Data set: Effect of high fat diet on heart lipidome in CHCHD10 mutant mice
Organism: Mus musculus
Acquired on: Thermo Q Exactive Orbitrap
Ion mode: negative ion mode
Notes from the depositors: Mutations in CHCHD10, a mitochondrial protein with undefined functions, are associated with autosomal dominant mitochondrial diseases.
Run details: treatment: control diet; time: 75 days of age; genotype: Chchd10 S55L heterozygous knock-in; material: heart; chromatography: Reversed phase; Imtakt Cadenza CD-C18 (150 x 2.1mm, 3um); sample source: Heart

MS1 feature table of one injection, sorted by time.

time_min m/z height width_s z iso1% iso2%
6.58 614.269 2.9e5 11 1 25 -
6.58 1085.665 2.0e5 8 1 51 -
6.58 576.271 1.6e5 8 1 18 -
6.58 608.252 1.3e5 10 - - -
6.58 598.253 1.2e5 8 - - -
6.58 536.253 1.2e5 11 - - -
6.58 631.261 1.1e5 10 - - -
6.58 579.246 5.4e4 6 - - -
6.58 630.242 5.1e4 13 - - -
6.58 277.144 5.0e4 9 - - -
6.58 623.218 5.0e4 9 - - -
6.58 604.239 4.8e4 7 - - -
6.60 1107.647 2.2e5 8 1 49 22
6.60 1100.603 1.8e5 6 1 60 -
6.60 699.244 1.2e5 8 - - -
6.60 1175.633 7.7e4 5 - - -
6.60 660.311 7.1e4 5 - - -
6.62 1199.648 2.6e5 6 1 64 -
6.62 592.324 1.6e5 7 - - -
6.62 803.282 1.4e5 8 1 31 -
6.62 464.315 1.4e5 8 1 27 -
6.62 766.228 6.4e4 9 1 75 -
6.62 248.922 5.8e4 20 - - -
6.62 697.288 5.7e4 6 - - -
6.62 1168.589 5.4e4 7 - - -
6.62 514.307 5.3e4 4 - - -
6.64 684.299 4.5e5 8 1 25 7
6.64 735.295 3.7e5 8 1 33 6
6.64 231.932 2.1e5 43 - - -
6.64 683.282 1.9e5 15 - - -
6.64 729.278 1.8e5 9 1 32 -
6.64 657.279 1.6e5 8 1 27 33
6.64 1221.630 1.6e5 6 1 50 -
6.64 719.279 1.5e5 9 1 42 -
6.64 698.239 1.4e5 7 - - -
6.64 751.269 1.0e5 12 - - -
6.64 797.266 9.0e4 8 1 36 -
6.64 752.285 8.1e4 11 - - -
6.64 701.247 5.8e4 7 - - -
6.64 576.308 4.7e4 7 - - -
6.65 819.256 8.0e4 7 - - -
6.65 725.266 7.9e4 7 - - -
6.65 1059.622 7.1e4 5 - - -
6.65 697.356 5.7e4 9 - - -
6.67 645.335 4.6e4 12 - - -
6.71 681.297 3.4e5 7 1 32 -
6.71 1095.593 2.9e5 7 1 60 30
6.71 671.268 2.4e5 7 1 31 39
6.71 595.319 1.6e5 9 1 35 -
6.73 544.272 1.9e5 36 1 34 -
6.73 537.320 4.9e4 7 - - -
6.75 390.269 5.5e5 8 1 20 4
6.75 550.352 1.7e5 8 1 30 -
6.75 475.246 4.9e4 7 1 28 -
6.77 526.352 6.3e5 8 1 30 5
6.77 527.282 2.1e5 38 1 40 9
6.77 548.303 9.9e4 8 - - -
6.79 621.335 4.5e5 10 - - -
6.79 622.336 3.0e5 10 1 29 5
6.79 504.310 1.5e5 11 1 28 -
6.79 571.337 1.1e5 8 1 32 -
6.79 594.340 8.6e4 8 1 36 -
6.79 690.324 6.7e4 8 1 52 -
6.79 544.318 4.7e4 10 - - -
6.81 494.326 6.2e4 8 1 30 -
6.87 620.358 8.1e4 11 1 37 -
6.89 580.363 1.0e5 10 1 36 -
6.91 521.262 3.2e5 10 1 22 -
6.91 572.259 2.8e5 8 1 32 -
6.91 552.368 2.3e5 10 1 36 -
6.91 534.261 1.1e5 8 1 27 -
6.91 640.247 1.0e5 10 1 30 -
6.91 589.251 1.0e5 11 1 27 -
6.91 873.575 9.9e4 6 1 47 -
6.91 520.245 9.9e4 8 - - -
6.91 566.242 9.6e4 8 1 34 -
6.91 895.557 8.6e4 6 1 31 -
6.91 694.431 6.3e4 8 1 45 -
6.91 634.230 6.2e4 8 - - -
6.91 579.292 6.0e4 8 1 35 -
6.91 588.233 5.7e4 8 - - -
6.91 657.239 5.1e4 11 1 35 -
6.91 562.230 4.6e4 10 1 20 -
6.91 537.235 4.6e4 8 - - -
6.93 494.242 1.2e5 8 1 27 34
6.93 556.243 9.4e4 8 1 21 -
7.01 574.317 1.1e5 13 1 35 -
7.01 647.351 6.3e4 11 1 45 -
7.03 283.264 5.5e4 8 1 29 -
7.05 534.282 9.2e4 8 1 31 -
7.07 530.287 4.7e5 8 1 28 5
7.07 473.310 3.6e5 41 1 34 5
7.07 547.278 2.0e5 8 1 25 -
7.07 438.300 1.9e5 8 1 26 -
7.07 598.275 1.9e5 8 1 26 6
7.07 595.269 8.2e4 37 - - -
7.07 560.277 6.8e4 8 1 29 -
7.07 666.263 6.7e4 8 1 18 -
7.07 582.259 6.0e4 10 1 32 -
7.07 592.258 5.9e4 8 1 29 -
